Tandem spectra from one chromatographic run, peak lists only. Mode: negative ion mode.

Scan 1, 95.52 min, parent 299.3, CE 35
143.2 / 7
185.0 / 5
209.3 / 3
227.2 / 11
228.3 / 4
237.3 / 6
253.3 / 60
254.2 / 3
255.3 / 44
263.3 / 3
264.3 / 3
267.0 / 3
281.3 / 100
283.2 / 7

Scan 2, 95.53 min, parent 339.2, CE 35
170.1 / 4
183.0 / 68
184.0 / 12
197.1 / 9
198.0 / 4
239.3 / 4
267.3 / 5
271.3 / 18
275.3 / 6
295.3 / 84
321.3 / 100
323.2 / 23
339.2 / 5

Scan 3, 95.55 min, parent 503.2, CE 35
161.0 / 47
178.8 / 34
221.0 / 25
263.0 / 14
323.1 / 100
341.2 / 14
383.2 / 13
413.5 / 16
431.2 / 12
446.9 / 12
457.4 / 16
459.4 / 13
483.5 / 14
485.1 / 36

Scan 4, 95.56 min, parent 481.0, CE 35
161.1 / 13
169.0 / 39
233.0 / 12
281.1 / 100
330.3 / 9
331.1 / 52
421.2 / 11
435.3 / 17
437.3 / 18
449.6 / 10
462.0 / 24
462.9 / 13
463.5 / 51
466.4 / 9

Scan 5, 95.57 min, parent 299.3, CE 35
185.0 / 15
225.2 / 5
227.3 / 18
237.2 / 9
241.1 / 9
253.3 / 38
254.4 / 23
255.2 / 31
256.2 / 8
263.3 / 12
281.2 / 100
282.4 / 4
283.4 / 8
284.4 / 6

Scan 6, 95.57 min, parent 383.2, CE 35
295.3 / 9
311.3 / 12
321.4 / 100
339.2 / 53
365.2 / 8

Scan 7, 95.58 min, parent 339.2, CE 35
183.0 / 51
184.0 / 10
196.9 / 5
211.0 / 3
271.4 / 15
277.2 / 3
295.3 / 100
311.3 / 4
321.2 / 61
322.2 / 4
323.2 / 7

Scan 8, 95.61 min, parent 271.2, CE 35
152.9 / 4
191.0 / 5
193.0 / 4
199.1 / 9
209.4 / 9
211.4 / 10
225.3 / 88
227.2 / 23
228.0 / 5
235.3 / 9
243.1 / 5
253.3 / 100
255.0 / 19
271.5 / 4

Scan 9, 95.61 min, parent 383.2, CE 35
295.4 / 12
311.3 / 7
321.4 / 100
339.4 / 46

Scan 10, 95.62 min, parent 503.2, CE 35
143.2 / 10
148.9 / 8
161.0 / 54
179.1 / 18
221.1 / 34
263.0 / 24
280.8 / 26
323.2 / 100
341.3 / 11
355.3 / 11
412.3 / 9
457.3 / 12
481.7 / 19
485.4 / 24

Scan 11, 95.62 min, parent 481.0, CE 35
169.0 / 46
177.9 / 16
219.0 / 47
281.0 / 100
331.1 / 55
351.2 / 21
390.3 / 48
436.3 / 68
437.2 / 41
449.4 / 47
452.3 / 20
462.3 / 39
463.3 / 95
478.4 / 23

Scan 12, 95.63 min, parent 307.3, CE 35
96.8 / 5
125.0 / 6
126.8 / 3
197.2 / 7
239.1 / 14
245.3 / 7
261.1 / 8
262.5 / 3
263.1 / 22
263.9 / 8
265.3 / 8
274.9 / 5
289.2 / 100
292.0 / 4

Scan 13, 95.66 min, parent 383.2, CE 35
295.3 / 12
311.3 / 8
321.3 / 100
339.3 / 52

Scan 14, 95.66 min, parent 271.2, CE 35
114.9 / 7
130.1 / 4
182.0 / 3
185.0 / 4
209.5 / 5
211.1 / 9
225.3 / 83
227.1 / 47
228.2 / 4
229.4 / 10
243.3 / 4
253.2 / 100
255.0 / 9

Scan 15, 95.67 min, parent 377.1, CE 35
161.0 / 46
179.0 / 100
219.2 / 5
220.7 / 6
251.1 / 7
252.9 / 7
263.0 / 21
305.2 / 6
319.4 / 8
323.1 / 10
333.3 / 10
341.1 / 70
344.4 / 19
358.7 / 33

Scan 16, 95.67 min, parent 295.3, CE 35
125.1 / 6
180.8 / 4
193.3 / 4
224.2 / 6
226.8 / 4
235.0 / 10
237.1 / 6
251.2 / 57
253.3 / 16
259.2 / 15
260.0 / 5
265.5 / 31
267.3 / 32
277.3 / 100

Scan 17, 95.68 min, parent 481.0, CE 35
169.0 / 40
185.0 / 16
219.0 / 21
229.2 / 12
232.9 / 24
280.9 / 81
300.4 / 16
331.0 / 71
434.3 / 35
437.1 / 100
448.2 / 17
449.5 / 26
462.7 / 90
463.4 / 92

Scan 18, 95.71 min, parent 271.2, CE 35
177.2 / 3
190.9 / 3
196.7 / 4
211.2 / 16
225.3 / 82
227.0 / 71
229.0 / 4
235.4 / 22
239.1 / 3
243.3 / 5
251.1 / 11
253.2 / 100
255.1 / 7

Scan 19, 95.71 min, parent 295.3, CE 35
161.1 / 8
197.1 / 6
205.3 / 6
206.9 / 9
210.2 / 8
211.3 / 6
233.1 / 8
235.2 / 6
250.0 / 12
251.2 / 69
253.1 / 13
265.3 / 22
267.3 / 32
277.3 / 100

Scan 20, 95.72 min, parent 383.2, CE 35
295.3 / 9
296.4 / 9
311.3 / 6
312.4 / 9
321.2 / 82
322.4 / 100
339.3 / 35
340.3 / 46

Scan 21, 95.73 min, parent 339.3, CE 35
183.0 / 9
295.3 / 100
321.3 / 12

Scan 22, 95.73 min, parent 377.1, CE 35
119.0 / 10
143.0 / 13
160.9 / 44
179.0 / 79
221.1 / 28
262.8 / 13
279.9 / 7
302.6 / 7
331.1 / 9
332.8 / 6
335.3 / 12
341.1 / 100
359.2 / 23
361.2 / 8

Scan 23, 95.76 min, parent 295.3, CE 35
115.1 / 4
167.0 / 4
226.1 / 4
233.2 / 4
237.4 / 10
251.3 / 32
253.3 / 4
259.7 / 5
265.6 / 11
267.1 / 5
277.3 / 100
279.3 / 4
280.4 / 4

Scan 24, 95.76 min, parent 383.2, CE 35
295.3 / 13
296.3 / 11
311.2 / 7
312.4 / 7
321.3 / 100
322.4 / 88
339.3 / 48
340.4 / 49

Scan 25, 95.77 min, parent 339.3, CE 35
183.0 / 5
295.3 / 100
321.2 / 10

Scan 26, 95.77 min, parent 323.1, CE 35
101.0 / 18
113.1 / 28
125.0 / 10
143.0 / 28
161.0 / 96
179.0 / 9
203.1 / 18
221.0 / 17
233.0 / 75
263.2 / 9
278.3 / 67
279.2 / 23
295.4 / 11
305.2 / 100

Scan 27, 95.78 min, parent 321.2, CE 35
124.0 / 12
277.3 / 100
303.2 / 4

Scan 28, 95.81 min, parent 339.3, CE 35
183.1 / 5
295.4 / 100
321.2 / 6

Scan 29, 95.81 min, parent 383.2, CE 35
295.4 / 11
296.4 / 6
311.3 / 8
312.4 / 5
321.3 / 100
322.3 / 52
339.3 / 44
340.3 / 21

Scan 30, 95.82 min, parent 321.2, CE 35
124.0 / 15
277.3 / 100

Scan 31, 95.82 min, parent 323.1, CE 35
100.9 / 23
112.9 / 23
124.1 / 12
124.9 / 11
142.9 / 15
161.0 / 98
179.0 / 12
203.1 / 9
220.9 / 16
233.1 / 72
263.1 / 10
278.4 / 100
279.3 / 29
305.2 / 40

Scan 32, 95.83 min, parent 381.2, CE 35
261.5 / 7
293.3 / 7
297.4 / 4
305.3 / 100
311.2 / 4
313.4 / 3
319.3 / 8
321.5 / 6
335.4 / 5
337.3 / 17
338.3 / 8
345.4 / 4
350.9 / 4
363.3 / 30

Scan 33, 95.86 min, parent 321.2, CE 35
124.0 / 15
277.3 / 100
303.1 / 5

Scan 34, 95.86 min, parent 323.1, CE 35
101.0 / 12
113.0 / 24
124.0 / 11
124.9 / 9
130.8 / 7
143.0 / 10
161.1 / 70
178.9 / 11
221.1 / 8
233.0 / 44
278.3 / 100
279.3 / 16
295.3 / 7
305.1 / 38

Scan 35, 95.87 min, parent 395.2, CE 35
307.4 / 14
323.4 / 5
333.3 / 100
351.3 / 45

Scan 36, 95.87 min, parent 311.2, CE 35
182.9 / 55
184.0 / 8
197.1 / 4
198.2 / 6
239.3 / 4
247.3 / 5
267.4 / 100
293.3 / 73
311.2 / 12

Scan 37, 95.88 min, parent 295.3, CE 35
183.0 / 100
184.0 / 7
197.1 / 12
198.1 / 10
212.1 / 5
225.1 / 4
233.3 / 5
249.2 / 4
252.2 / 4
253.6 / 6
277.3 / 36
278.4 / 30

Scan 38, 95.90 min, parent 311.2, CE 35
183.1 / 75
184.0 / 13
197.0 / 7
198.1 / 4
267.3 / 100
293.3 / 65
311.3 / 11

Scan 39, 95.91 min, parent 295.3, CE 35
183.0 / 100
184.0 / 7
197.0 / 7
198.0 / 5
225.1 / 5
226.1 / 3
233.3 / 8
252.4 / 5
268.4 / 5
277.2 / 11
278.3 / 18
279.1 / 4

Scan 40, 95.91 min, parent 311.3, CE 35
183.0 / 64
184.1 / 11
197.1 / 7
198.1 / 4
247.1 / 4
267.4 / 100
293.3 / 69
311.3 / 10

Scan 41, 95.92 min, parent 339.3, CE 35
295.3 / 71
296.3 / 100
321.4 / 3
322.3 / 4

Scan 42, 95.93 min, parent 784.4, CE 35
454.2 / 100
676.3 / 7
699.1 / 4
738.6 / 4
748.5 / 15

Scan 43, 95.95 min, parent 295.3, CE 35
183.0 / 100
184.1 / 20
197.0 / 10
197.9 / 8
225.1 / 5
233.3 / 5
239.5 / 3
252.1 / 8
267.3 / 7
268.3 / 5
277.3 / 27
278.3 / 41

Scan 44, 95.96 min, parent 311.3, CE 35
183.0 / 30
184.0 / 6
197.1 / 5
267.3 / 100
293.3 / 63
311.2 / 6

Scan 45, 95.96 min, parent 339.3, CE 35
295.3 / 97
296.3 / 100
321.4 / 4
322.4 / 3

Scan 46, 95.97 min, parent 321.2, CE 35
123.9 / 16
125.0 / 5
277.3 / 21
278.2 / 100

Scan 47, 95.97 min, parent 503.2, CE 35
143.0 / 13
161.0 / 57
178.9 / 34
221.1 / 19
263.0 / 9
281.1 / 10
323.1 / 100
341.3 / 29
383.2 / 16
413.5 / 10
456.9 / 17
459.3 / 8
484.9 / 24
485.6 / 13

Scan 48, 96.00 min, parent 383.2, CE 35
295.4 / 11
311.4 / 7
321.3 / 100
339.3 / 44

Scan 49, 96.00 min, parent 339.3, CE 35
295.3 / 100
296.3 / 96

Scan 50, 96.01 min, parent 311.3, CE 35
183.0 / 31
184.1 / 6
239.2 / 4
267.4 / 100
293.3 / 71
311.3 / 6

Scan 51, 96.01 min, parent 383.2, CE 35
296.4 / 8
297.4 / 7
312.4 / 7
313.3 / 4
321.3 / 20
322.3 / 100
323.4 / 55
339.3 / 6
340.3 / 46
341.3 / 32
367.3 / 5

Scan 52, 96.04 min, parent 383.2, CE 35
295.4 / 11
311.4 / 7
321.3 / 100
339.3 / 46

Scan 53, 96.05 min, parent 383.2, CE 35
296.3 / 12
297.3 / 6
312.4 / 5
313.4 / 5
321.3 / 20
322.3 / 100
323.4 / 59
339.2 / 7
340.3 / 50
341.3 / 38
367.3 / 4

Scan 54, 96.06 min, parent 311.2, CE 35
183.0 / 26
183.9 / 4
267.3 / 100
293.3 / 61
311.3 / 4

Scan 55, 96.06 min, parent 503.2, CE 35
161.0 / 24
179.0 / 37
221.1 / 31
250.7 / 10
262.3 / 10
323.1 / 100
341.1 / 53
371.4 / 14
383.3 / 22
431.4 / 13
449.6 / 11
457.4 / 12
459.1 / 14
485.3 / 19

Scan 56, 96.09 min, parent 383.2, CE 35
295.4 / 11
311.4 / 8
321.3 / 100
339.3 / 45

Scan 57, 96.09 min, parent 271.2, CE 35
93.0 / 4
112.8 / 8
181.0 / 5
189.1 / 7
193.0 / 4
202.7 / 10
209.3 / 15
211.4 / 3
225.2 / 55
227.1 / 28
235.0 / 15
243.1 / 13
253.3 / 100
255.3 / 11

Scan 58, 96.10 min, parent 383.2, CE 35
295.4 / 3
296.3 / 12
297.3 / 10
311.3 / 3
312.3 / 10
313.4 / 8
321.3 / 29
322.3 / 96
323.3 / 100
339.2 / 10
340.3 / 43
341.4 / 57
367.2 / 6

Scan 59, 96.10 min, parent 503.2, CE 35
160.9 / 78
179.0 / 40
263.0 / 41
268.1 / 17
280.8 / 27
323.2 / 100
341.2 / 65
383.3 / 24
412.1 / 20
413.4 / 15
414.5 / 15
459.5 / 36
484.5 / 25
485.3 / 28

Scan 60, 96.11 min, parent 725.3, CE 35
253.1 / 20
339.4 / 22
340.4 / 21
341.2 / 40
380.9 / 24
383.3 / 100
395.5 / 14
449.9 / 29
592.7 / 23
651.3 / 17
679.1 / 28
703.0 / 24
704.9 / 13
707.9 / 28

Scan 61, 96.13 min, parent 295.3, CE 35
213.3 / 4
235.1 / 4
237.1 / 6
251.4 / 11
265.3 / 10
267.3 / 7
277.3 / 100

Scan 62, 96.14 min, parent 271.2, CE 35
97.1 / 10
164.9 / 6
177.3 / 14
199.1 / 10
209.3 / 11
211.1 / 20
214.8 / 11
225.1 / 60
227.1 / 72
235.5 / 5
244.0 / 4
251.3 / 11
253.2 / 100
255.0 / 18

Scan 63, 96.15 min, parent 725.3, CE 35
237.3 / 19
285.2 / 45
299.1 / 25
311.6 / 19
329.1 / 23
341.4 / 25
384.5 / 18
470.4 / 26
503.4 / 34
517.1 / 23
525.3 / 77
641.0 / 41
649.0 / 55
707.2 / 100

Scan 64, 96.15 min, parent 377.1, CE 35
112.9 / 13
125.2 / 9
143.0 / 7
161.0 / 100
178.9 / 93
262.6 / 13
280.9 / 8
304.7 / 10
322.9 / 7
331.3 / 10
340.8 / 54
341.4 / 28
358.3 / 8
359.3 / 20

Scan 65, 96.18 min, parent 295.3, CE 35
251.3 / 15
259.6 / 4
263.4 / 3
265.4 / 12
267.4 / 5
277.3 / 100

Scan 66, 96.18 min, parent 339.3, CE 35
295.3 / 100
321.3 / 4

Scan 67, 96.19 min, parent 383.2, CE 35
295.4 / 10
296.5 / 3
311.4 / 7
321.3 / 100
322.3 / 29
339.3 / 46
340.4 / 13

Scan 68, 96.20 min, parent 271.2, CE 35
93.0 / 8
109.2 / 6
151.0 / 5
209.2 / 7
211.1 / 14
225.3 / 92
227.1 / 59
238.9 / 5
243.2 / 13
251.3 / 4
253.2 / 100
254.0 / 7
255.2 / 19
256.1 / 6

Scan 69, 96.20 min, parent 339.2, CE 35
295.3 / 100
321.3 / 4

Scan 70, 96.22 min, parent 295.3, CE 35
149.3 / 4
170.0 / 5
201.1 / 3
223.1 / 6
225.0 / 4
235.2 / 4
249.1 / 4
251.1 / 36
265.3 / 21
275.4 / 9
277.3 / 100

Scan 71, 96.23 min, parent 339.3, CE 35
183.0 / 3
295.3 / 100
321.3 / 5

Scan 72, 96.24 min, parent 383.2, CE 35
295.4 / 9
296.4 / 4
311.4 / 8
321.3 / 100
322.3 / 30
339.3 / 44
340.3 / 15

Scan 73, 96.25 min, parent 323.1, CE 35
101.0 / 8
112.9 / 9
124.0 / 8
125.0 / 8
143.0 / 20
161.0 / 44
179.0 / 8
221.0 / 12
233.0 / 52
277.2 / 10
278.3 / 100
279.3 / 25
295.4 / 24
305.2 / 32

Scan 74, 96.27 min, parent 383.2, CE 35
295.3 / 9
296.4 / 6
311.3 / 7
312.4 / 4
321.3 / 100
322.3 / 65
339.3 / 44
340.3 / 35

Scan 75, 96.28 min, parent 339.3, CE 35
183.0 / 5
295.3 / 100
321.3 / 7

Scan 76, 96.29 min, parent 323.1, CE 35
100.9 / 31
112.9 / 32
119.0 / 13
124.0 / 20
125.0 / 20
142.9 / 25
160.9 / 88
179.0 / 14
221.1 / 37
233.1 / 83
278.3 / 100
279.3 / 30
295.3 / 58
305.1 / 63

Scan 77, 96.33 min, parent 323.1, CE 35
101.0 / 38
113.0 / 29
125.0 / 23
142.9 / 34
161.0 / 88
179.1 / 14
221.1 / 21
233.1 / 100
275.0 / 15
277.3 / 18
278.3 / 97
279.4 / 25
295.2 / 65
305.2 / 52

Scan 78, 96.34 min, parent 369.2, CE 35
293.3 / 20
323.1 / 100
351.3 / 12

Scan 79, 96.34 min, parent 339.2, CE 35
183.0 / 9
271.2 / 3
295.3 / 100
321.3 / 14

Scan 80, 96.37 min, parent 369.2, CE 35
293.2 / 23
323.2 / 100
325.2 / 3
351.2 / 11

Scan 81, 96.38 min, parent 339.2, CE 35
183.0 / 15
271.3 / 6
295.3 / 100
321.3 / 22

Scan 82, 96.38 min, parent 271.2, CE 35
88.1 / 17
173.9 / 11
178.1 / 9
194.2 / 22
210.1 / 12
226.2 / 100
228.0 / 58
229.1 / 9
231.1 / 8
240.6 / 15
254.2 / 35
255.0 / 9
256.4 / 20
257.2 / 20

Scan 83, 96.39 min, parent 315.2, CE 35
231.0 / 3
253.3 / 90
268.4 / 4
269.4 / 7
297.3 / 100

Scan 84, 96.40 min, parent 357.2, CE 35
215.0 / 3
243.3 / 7
271.3 / 5
297.4 / 5
299.2 / 6
323.2 / 11
339.3 / 100
341.3 / 21

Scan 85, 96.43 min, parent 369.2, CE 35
293.4 / 19
307.4 / 4
323.1 / 100
325.4 / 4
351.3 / 15

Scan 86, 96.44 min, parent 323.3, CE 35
100.9 / 27
113.0 / 44
118.8 / 10
143.0 / 28
160.9 / 85
179.0 / 23
203.1 / 35
221.1 / 21
233.1 / 98
265.3 / 17
279.3 / 20
293.2 / 18
295.4 / 100
305.1 / 91

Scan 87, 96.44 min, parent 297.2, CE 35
183.0 / 69
184.1 / 19
196.9 / 6
225.3 / 6
233.3 / 3
237.1 / 4
239.2 / 3
253.3 / 100
261.5 / 4
269.3 / 11
279.2 / 53

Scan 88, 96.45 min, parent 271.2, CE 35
115.7 / 10
172.1 / 9
188.0 / 9
189.3 / 7
194.3 / 6
198.0 / 19
199.9 / 7
226.3 / 24
228.2 / 49
236.3 / 7
241.5 / 14
243.2 / 40
244.0 / 14
254.2 / 100

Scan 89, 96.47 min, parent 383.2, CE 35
295.3 / 13
311.4 / 10
321.4 / 100
339.3 / 50
365.3 / 3

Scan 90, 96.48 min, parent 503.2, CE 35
160.9 / 29
178.9 / 20
221.1 / 47
262.7 / 12
323.2 / 100
341.1 / 49
457.3 / 19
458.4 / 14
459.6 / 16
467.1 / 21
471.2 / 14
484.3 / 22
485.5 / 20
500.6 / 11

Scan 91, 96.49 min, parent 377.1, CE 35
113.0 / 9
161.0 / 93
179.0 / 100
221.0 / 13
250.6 / 24
251.3 / 9
263.0 / 26
281.2 / 25
305.2 / 12
332.9 / 20
339.1 / 8
341.1 / 73
342.5 / 7
359.2 / 32

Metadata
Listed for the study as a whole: food metagenome, blank sample
Instrument: LTQ-FT (Thermo Fisher Scientific)
This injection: food: Honey; organism: food metagenome
Project: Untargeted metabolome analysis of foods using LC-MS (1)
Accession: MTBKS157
